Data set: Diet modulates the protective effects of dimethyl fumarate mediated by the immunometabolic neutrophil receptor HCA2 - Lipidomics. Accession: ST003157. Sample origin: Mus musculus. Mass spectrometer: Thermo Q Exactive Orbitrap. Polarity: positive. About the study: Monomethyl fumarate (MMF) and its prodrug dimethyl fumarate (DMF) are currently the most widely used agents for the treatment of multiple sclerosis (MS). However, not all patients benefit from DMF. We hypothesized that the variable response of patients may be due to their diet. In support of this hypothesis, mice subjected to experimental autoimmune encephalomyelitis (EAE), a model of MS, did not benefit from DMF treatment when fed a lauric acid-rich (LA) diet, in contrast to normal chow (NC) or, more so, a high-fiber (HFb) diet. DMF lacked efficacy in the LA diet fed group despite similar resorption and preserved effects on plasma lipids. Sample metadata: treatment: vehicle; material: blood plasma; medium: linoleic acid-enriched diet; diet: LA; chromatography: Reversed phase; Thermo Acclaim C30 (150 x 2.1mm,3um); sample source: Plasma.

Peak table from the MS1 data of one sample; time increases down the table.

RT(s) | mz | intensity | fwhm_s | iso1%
962 | 764.593 | 4.0e5 | 12 | 35
962 | 973.659 | 3.7e5 | 17 | 53
962 | 1669.364 | 3.6e5 | 10 | 92
962 | 808.662 | 3.5e5 | 12 | -
962 | 768.590 | 3.5e5 | 23 | 49
962 | 804.589 | 3.2e5 | 15 | 50
962 | 728.641 | 2.8e5 | 10 | 45
962 | 836.616 | 2.6e5 | 42 | -
962 | 823.748 | 2.1e5 | 14 | -
966 | 891.655 | 5.8e6 | 15 | 50
966 | 959.643 | 1.8e6 | 15 | 52
966 | 1027.630 | 1.3e6 | 17 | 56
966 | 964.738 | 9.5e5 | 12 | 59
966 | 1095.619 | 9.0e5 | 17 | 52
966 | 908.645 | 6.8e5 | 15 | 54
966 | 801.765 | 6.2e5 | 15 | -
966 | 881.626 | 5.8e5 | 15 | 50
966 | 905.671 | 5.4e5 | 20 | 39
966 | 1163.606 | 4.7e5 | 17 | 63
966 | 801.625 | 4.4e5 | 16 | -
966 | 846.676 | 3.4e5 | 10 | 47
966 | 1041.646 | 3.3e5 | 20 | 53
966 | 824.169 | 3.2e5 | 12 | -
966 | 949.613 | 3.2e5 | 15 | 54
966 | 517.462 | 3.1e5 | 9 | -
966 | 1109.634 | 3.1e5 | 17 | 60
966 | 976.632 | 2.8e5 | 20 | 70
966 | 590.588 | 2.7e5 | 17 | 40
966 | 1231.595 | 2.6e5 | 17 | 57
966 | 1044.619 | 2.5e5 | 15 | 72
966 | 806.689 | 2.2e5 | 12 | -
966 | 1177.622 | 2.1e5 | 20 | 62
966 | 1112.606 | 2.1e5 | 17 | 43
968 | 827.671 | 1.4e6 | 20 | -
968 | 830.663 | 1.3e6 | 32 | 48
968 | 852.646 | 2.7e5 | 21 | 64
968 | 1017.601 | 2.2e5 | 17 | 58
968 | 849.651 | 2.2e5 | 14 | -
970 | 846.293 | 1.1e7 | 9 | 84
970 | 829.267 | 3.2e5 | 9 | 83
